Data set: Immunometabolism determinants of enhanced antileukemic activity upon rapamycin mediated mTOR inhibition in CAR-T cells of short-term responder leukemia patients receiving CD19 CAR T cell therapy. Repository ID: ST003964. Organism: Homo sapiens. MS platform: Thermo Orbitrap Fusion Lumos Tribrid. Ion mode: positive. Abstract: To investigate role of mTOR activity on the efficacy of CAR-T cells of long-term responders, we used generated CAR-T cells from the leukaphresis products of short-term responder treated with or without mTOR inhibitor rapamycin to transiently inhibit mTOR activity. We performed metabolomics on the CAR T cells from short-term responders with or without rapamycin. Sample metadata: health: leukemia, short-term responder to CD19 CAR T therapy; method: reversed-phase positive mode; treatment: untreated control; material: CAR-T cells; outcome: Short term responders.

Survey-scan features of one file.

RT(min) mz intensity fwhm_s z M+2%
1.03 964.316 8.4e5 5 - -
1.03 1134.285 6.2e5 4 2 -
1.03 775.828 4.3e5 4 - -
1.04 759.854 2.0e6 6 2 -
1.04 1020.806 1.8e6 6 - -
1.04 251.160 1.6e6 9 - -
1.04 1156.446 1.5e6 5 - -
1.04 835.828 1.3e6 6 1 -
1.04 998.310 9.4e5 5 2 -
1.04 1337.745 9.0e5 5 - -
1.04 900.807 9.0e5 6 - -
1.04 937.810 8.6e5 4 - -
1.04 862.336 8.0e5 5 - -
1.04 1040.792 7.3e5 5 - -
1.04 1303.749 6.5e5 5 - -
1.04 963.815 1.8e6 6 - -
1.04 952.484 1.6e6 5 3 -
1.04 1099.788 1.3e6 5 - -
1.04 1269.758 1.3e6 5 - -
1.04 1088.793 1.2e6 6 - -
1.04 1365.397 1.1e6 3 - -
1.04 1141.772 7.4e5 4 - -
1.04 995.804 7.2e5 5 - -
1.04 254.946 6.9e5 3 - -
1.04 632.862 6.0e5 5 - -
1.05 1024.780 1.9e6 3 1 -
1.05 1201.436 1.8e6 3 - -
1.05 1031.802 1.7e6 6 - -
1.05 1153.269 1.7e6 4 2 -
1.05 1179.108 1.5e6 3 - -
1.05 1229.423 1.5e6 5 - -
1.05 1116.779 1.4e6 3 - -
1.05 1229.754 1.3e6 3 - -
1.05 1134.117 1.2e6 4 - -
1.05 1167.096 1.2e6 3 - -
1.05 801.835 1.2e6 6 - -
1.05 1360.073 1.1e6 3 - -
1.05 1349.243 1.1e6 4 - -
1.05 975.480 1.1e6 2 - -
1.05 1320.406 1.0e6 3 - -
1.05 855.314 9.1e5 3 - -
1.05 173.078 8.6e5 8 - -
1.05 935.482 7.7e5 4 - -
1.05 1383.236 7.3e5 5 - -
1.05 360.911 6.6e5 3 - -
1.05 350.987 5.8e5 5 - -
1.06 1184.098 2.2e6 3 - -
1.06 983.301 2.2e6 4 2 -
1.06 1043.134 2.1e6 4 - -
1.06 884.163 2.1e6 3 - -
1.06 1111.121 1.9e6 3 - -
1.06 1139.108 1.9e6 3 - -
1.06 1085.282 1.9e6 3 2 -
1.06 1076.112 1.9e6 3 - -
1.06 1247.263 1.8e6 5 2 -
1.06 975.147 1.8e6 5 - -
1.06 1342.734 1.7e6 3 - -
1.06 1088.459 1.7e6 5 - -
1.06 1187.261 1.6e6 3 - -
1.06 1269.423 1.6e6 5 - -
1.06 1092.768 1.5e6 3 - -
1.06 1252.085 1.5e6 3 - -
1.06 1416.727 1.5e6 3 - -
1.06 1289.242 1.4e6 3 - -
1.06 1071.121 1.4e6 5 - -
1.06 1297.411 1.4e6 5 - -
1.06 1224.435 1.4e6 2 - -
1.06 1315.082 1.3e6 3 - -
1.06 1179.442 1.3e6 4 3 -
1.06 1224.099 1.3e6 5 - -
1.06 1275.083 1.2e6 3 - -
1.06 1156.779 1.1e6 5 - -
1.06 1111.454 1.1e6 4 - -
1.06 753.333 1.0e6 3 - -
1.06 861.500 1.0e6 4 - -
1.06 998.143 9.9e5 6 - -
1.06 1320.073 9.2e5 5 - -
1.06 1297.740 9.1e5 4 - -
1.06 1337.412 8.7e5 4 - -
1.06 1257.411 8.3e5 3 - -
1.06 1224.766 7.7e5 6 - -
1.06 1212.086 7.5e5 3 - -
1.06 1417.230 6.0e5 3 - -
1.07 1003.134 2.2e6 4 - -
1.07 1281.257 2.2e6 4 - -
1.07 1133.449 2.2e6 5 - -
1.07 1144.098 2.1e6 3 - -
1.07 1119.275 1.9e6 3 2 -
1.07 1194.749 1.9e6 4 - -
1.07 1121.436 1.8e6 3 - -
1.07 1048.459 1.8e6 4 - -
1.07 1262.737 1.7e6 3 - -
1.07 980.472 1.7e6 3 - -
1.07 1026.130 1.6e6 3 - -
1.07 1206.761 1.6e6 5 - -
1.07 1189.422 1.5e6 3 - -
1.07 575.377 1.5e6 4 - -
1.07 1484.714 1.3e6 3 - -
1.07 1048.791 1.2e6 5 - -
1.07 1221.257 1.2e6 5 - -
1.07 100.758 1.2e6 4 - -
1.07 1121.768 1.1e6 3 - -
1.07 516.875 1.1e6 2 - -
1.07 1228.742 1.1e6 3 - -
1.07 1478.707 9.3e5 5 - -
1.07 1189.759 9.1e5 4 - -
1.07 787.326 7.3e5 3 - -
1.07 884.498 7.0e5 5 - -
1.08 149.612 1.7e6 4 - -
1.08 462.862 1.3e6 5 - -
1.08 380.899 1.1e6 5 - -
1.09 746.784 2.2e6 2 - -
1.09 678.796 2.0e6 2 - -
1.09 610.809 1.9e6 2 - -
1.09 258.899 1.8e6 5 - -
1.09 106.951 1.3e6 5 - -
1.10 598.839 2.1e6 3 - -
1.10 714.797 2.0e6 4 - -
1.10 384.866 2.0e6 2 - -
1.10 338.861 1.6e6 2 - -
1.10 530.850 1.2e6 5 - -
1.10 374.858 1.2e6 2 - -
1.10 394.874 9.6e5 5 - -
1.10 209.078 8.2e5 11 - -
1.11 604.826 2.2e6 2 - -
1.11 248.891 2.2e6 2 - -
1.11 428.848 2.1e6 2 - -
1.11 668.798 1.7e6 2 - -
1.12 112.896 1.8e6 2 - -
1.12 395.081 1.6e6 9 - -
1.12 279.059 1.3e6 4 - -
1.13 304.826 2.0e6 2 - -
1.13 482.969 1.7e6 3 - -
1.13 246.868 1.5e6 2 - -
1.14 169.986 2.2e6 4 - -
1.14 298.819 1.7e6 2 - -
1.14 169.058 1.5e6 3 - -
1.14 191.040 1.3e6 4 - -
1.14 148.004 1.3e6 3 - -
1.14 364.829 7.0e5 3 - -
1.14 424.785 6.8e5 3 - -
1.15 400.806 1.7e6 3 - -
1.15 381.047 1.3e6 3 - -
1.15 344.844 1.2e6 3 - -
1.15 271.965 8.9e5 2 - -
1.15 580.946 8.5e5 3 - -
1.15 131.118 5.4e5 8 - -
1.17 501.005 1.1e6 4 - -
1.17 214.006 8.5e5 4 - -
1.17 462.806 8.3e5 4 - -
1.17 289.945 6.4e5 3 - -
1.17 520.765 6.2e5 3 - -
1.17 359.065 5.2e5 4 - -
1.17 261.011 4.3e5 5 - -
1.17 409.904 3.4e5 3 - -
1.18 404.848 1.6e6 10 - -
1.18 132.066 1.5e6 4 - -
1.18 311.983 1.2e6 4 - -
1.18 297.159 1.1e6 2 - -
1.18 265.112 1.0e6 4 - -
1.18 642.946 9.8e5 3 - -
1.18 333.965 7.6e5 3 - -
1.18 284.164 6.7e5 2 - -
1.18 152.032 6.1e5 4 - -
1.18 255.101 5.6e5 3 - -
1.18 332.039 4.8e5 4 - -
1.18 762.904 4.4e5 3 - -
1.18 620.964 4.0e5 3 - -
1.18 453.924 3.9e5 4 - -
1.18 740.923 3.9e5 3 - -
1.18 582.765 3.6e5 2 - -
1.18 882.862 3.5e5 2 - -
1.18 479.023 3.2e5 4 - -
1.19 352.165 1.0e6 2 - -
1.19 290.001 8.0e5 3 - -
1.19 270.064 7.4e5 5 - -
1.19 310.057 7.1e5 5 - -
1.19 524.806 5.4e5 9 - -
1.19 244.896 4.9e5 8 - -
1.19 431.942 2.9e5 4 - -
1.20 278.881 1.3e6 10 - -
1.20 261.037 1.3e6 4 1 -
1.20 205.068 1.1e6 5 - -
1.20 360.884 6.9e5 9 - -
1.20 288.075 6.2e5 4 - -
1.20 380.970 4.5e5 5 - -
1.20 409.960 4.1e5 4 - -
1.20 862.699 3.8e5 8 - -
1.21 622.783 1.4e6 8 - -
1.21 309.129 1.1e6 5 1 -
1.21 398.840 8.4e5 10 - -
1.21 400.051 4.5e5 5 - -
1.21 518.798 4.2e5 8 - -
1.21 100.988 3.6e5 8 - -
1.21 383.116 3.2e5 3 - -
1.21 196.961 1.9e6 8 - -
1.21 240.925 1.7e6 10 - -
1.21 742.741 8.9e5 8 - -
1.21 578.819 2.9e5 7 - -
1.22 502.824 1.8e6 9 - -
1.23 127.073 5.3e5 5 - -
1.23 292.103 3.7e5 5 - -
1.24 600.801 9.7e5 8 - -
1.24 310.113 9.0e5 6 1 -
1.24 347.094 8.2e5 5 - -
1.24 203.150 5.4e5 4 - -
1.24 458.861 5.2e5 8 - -
1.24 338.902 5.0e5 8 - -
1.24 332.095 4.9e5 5 1 -
1.24 369.076 4.1e5 5 - -
1.24 720.759 3.9e5 7 - -
1.24 698.778 3.2e5 7 - -
1.26 644.765 3.6e5 10 - -
1.27 146.118 2.2e6 4 1 -
1.27 117.074 5.2e5 4 - -
1.28 449.077 1.6e6 5 1 9
1.28 392.821 2.9e5 3 - -
1.29 214.051 1.1e6 5 2 -
1.29 138.053 7.1e5 4 - -
1.29 471.059 6.4e5 5 1 -
1.29 131.930 5.8e5 4 - -
1.29 354.169 4.1e5 4 - -
1.29 149.940 2.9e5 20 - -
1.31 123.080 4.5e5 10 - -
1.32 134.027 5.6e5 2 - -
1.33 242.115 1.9e6 8 1 -
1.34 324.059 1.3e6 6 1 -
1.34 346.041 7.5e5 6 1 -
1.34 131.930 6.6e5 8 - -
1.35 203.114 6.3e5 4 - -
1.35 134.118 4.6e5 4 - -
1.35 113.964 3.4e5 6 - -
1.36 365.105 6.0e5 6 1 -
1.38 144.102 3.1e5 5 - -
1.39 137.132 6.0e5 76 - -
1.39 116.966 4.6e5 3 - -
1.39 141.091 3.2e5 118 - -
1.39 126.055 3.2e5 4 - -
1.40 245.230 1.1e6 35 - -
1.40 123.080 5.2e5 8 - -
1.40 225.061 3.4e5 34 - -
1.40 227.219 3.4e5 33 - -
1.41 120.966 1.2e6 6 - -
1.41 229.118 7.0e5 4 - -
1.41 118.943 6.9e5 4 - -
1.41 589.148 4.5e5 5 1 -
1.42 286.073 9.1e5 5 2 -
1.43 238.928 5.9e5 16 - -
1.44 128.951 5.2e5 6 - -
1.45 125.986 5.4e5 6 - -
1.45 196.933 3.9e5 18 - -
1.46 120.966 8.5e5 6 - -
1.46 242.562 6.0e5 4 - -
1.46 484.116 4.3e5 4 - -
1.46 141.066 3.5e5 4 - -
1.46 229.907 3.2e5 14 - -
1.47 116.966 9.1e5 5 - -
1.47 172.952 3.4e5 11 - -
1.47 152.057 2.9e5 4 - -
1.48 125.986 6.1e5 3 - -
1.48 589.044 3.2e5 10 1 -
1.49 157.011 1.2e6 5 - -
1.49 260.113 1.1e6 5 1 -
1.49 152.047 5.3e5 17 - -
1.49 405.009 3.8e5 11 - -
1.49 198.909 3.1e5 16 - -
1.50 146.092 1.5e6 4 - -
1.50 157.097 1.1e6 4 - -
1.50 178.993 6.0e5 5 - -
1.50 215.912 5.1e5 16 - -
1.51 113.964 1.6e6 10 - -
1.51 135.945 1.4e6 10 - -
1.51 139.050 4.9e5 2 - -
1.51 252.144 3.4e5 6 - -
1.52 139.982 1.8e6 12 - -
1.52 118.943 1.3e6 11 - -
1.52 277.103 7.8e5 4 1 -
1.52 110.009 3.6e5 13 - -
1.53 191.049 4.1e5 4 - -
1.54 560.079 1.0e6 9 1 -
1.54 582.061 3.8e5 7 - -
1.55 652.052 3.9e5 7 - -
1.56 170.042 3.9e5 5 - -
1.56 290.059 3.7e5 4 - -
1.56 317.211 3.2e5 4 - -
1.57 170.100 1.6e6 5 - -
1.57 630.071 7.2e5 6 1 -
1.57 251.266 5.4e5 4 - -
1.57 608.089 5.0e5 9 - -
1.57 273.248 4.3e5 4 - -
1.57 226.061 3.6e5 4 - -
1.57 278.033 3.5e5 4 - -
1.57 210.089 3.2e5 4 - -
1.57 149.619 2.9e5 5 - -
1.60 450.172 1.2e6 4 - -
1.60 116.966 9.4e5 8 - -
1.60 369.007 5.7e5 6 - -
1.61 193.930 1.2e6 15 - -
1.61 131.930 6.6e5 13 - -
1.61 136.953 6.3e5 6 - -
1.61 162.076 4.7e5 4 - -
1.61 139.963 4.5e5 15 - -
1.61 143.959 4.0e5 9 - -
1.61 378.962 4.0e5 4 - -
1.61 102.970 3.8e5 20 - -
1.62 222.012 5.3e5 5 - -
1.62 189.073 4.8e5 4 - -
1.62 437.966 3.5e5 3 - -
1.62 107.950 3.4e5 15 - -
1.63 392.034 1.2e6 5 1 -
1.63 125.986 6.8e5 24 - -
1.63 499.966 6.4e5 4 - -
1.63 694.087 6.3e5 4 1 -
1.63 401.989 4.1e5 6 - -
1.63 672.106 4.0e5 4 - -
1.63 586.169 3.4e5 4 - -
1.63 428.008 3.4e5 4 - -
1.63 739.097 3.2e5 4 - -
1.63 386.026 3.1e5 5 - -
1.63 164.948 3.0e5 18 - -
1.63 423.960 2.9e5 4 - -
1.64 135.945 1.5e6 6 - -
1.64 695.133 1.5e6 4 1 -
1.64 163.940 1.3e6 16 - -
1.64 717.115 8.0e5 4 1 -
1.64 446.987 6.4e5 4 1 -
1.64 128.019 5.6e5 34 - -
1.64 468.029 4.8e5 4 - -
1.64 224.063 4.3e5 37 - -
1.64 490.011 4.0e5 5 - -
1.64 223.031 3.3e5 3 - -
1.64 436.959 3.2e5 4 - -
1.64 716.070 3.0e5 4 - -
1.64 214.026 3.0e5 3 - -
1.65 116.966 1.2e6 6 - -
1.65 374.526 3.6e5 2 2 -
1.65 144.961 3.2e5 16 - -
1.65 358.068 2.9e5 37 - -
1.66 174.149 3.9e5 5 - -
1.67 101.003 1.6e6 2 - -
1.67 375.095 4.4e5 36 - -
1.67 491.014 4.0e5 2 - -
1.68 262.129 2.1e6 5 1 -
1.68 287.183 2.1e6 4 - -
1.68 332.562 2.0e6 5 2 -
1.68 374.099 1.5e6 37 - -
1.68 242.184 1.2e6 5 1 -
1.68 269.173 1.2e6 5 - -
1.68 128.951 1.1e6 6 - -
1.68 153.127 1.1e6 172 - -
1.68 330.073 1.0e6 4 1 -
1.68 169.036 8.5e5 4 - -
1.68 247.140 8.3e5 3 1 -
1.68 207.966 7.4e5 4 - -
1.68 161.961 5.0e5 3 - -
1.68 171.113 4.5e5 4 - -
1.68 542.068 3.9e5 3 - -
1.68 326.145 3.4e5 3 - -
1.68 153.091 3.3e5 183 - -
1.68 230.037 2.9e5 5 - -
1.69 664.116 1.3e6 4 1 -
1.69 190.964 1.3e6 4 - -
1.69 158.118 8.6e5 4 - -
1.69 159.014 8.5e5 4 - -
1.69 189.956 6.6e5 3 - -
1.69 104.053 4.6e5 3 - -
1.69 177.024 4.1e5 4 - -
1.69 133.966 3.9e5 3 - -
1.69 178.946 3.6e5 5 - -
1.69 221.059 3.4e5 4 - -
1.69 193.002 3.3e5 4 - -
1.69 231.098 3.2e5 3 - -
1.69 270.993 3.2e5 5 - -
1.70 315.019 2.0e6 4 1 -
1.70 349.054 1.6e6 6 1 -
1.70 174.992 9.9e5 4 - -
1.70 386.047 9.1e5 6 - -
1.70 135.003 8.6e5 5 - -
1.70 242.998 7.9e5 5 - -
1.70 152.071 7.9e5 4 - -
1.70 140.987 7.8e5 5 - -
1.70 163.123 7.1e5 4 - -
1.70 130.966 6.6e5 12 - -
1.70 159.028 4.9e5 4 - -
1.70 322.964 4.5e5 5 - -
1.70 331.959 4.5e5 4 - -
1.70 332.153 4.1e5 4 - -
1.70 205.987 3.9e5 4 - -
1.70 205.029 3.7e5 4 - -
1.70 142.982 3.7e5 5 - -
1.70 119.018 3.3e5 4 - -
1.70 275.009 2.9e5 4 - -
1.71 170.977 1.2e6 5 - -
1.71 269.249 5.3e5 190 - -
1.71 188.987 4.5e5 5 - -
1.72 230.983 6.9e5 5 - -
1.72 132.036 3.4e5 3 - -
1.73 128.951 1.2e6 3 - -
1.73 152.057 4.8e5 5 - -
1.73 371.036 3.7e5 6 - -
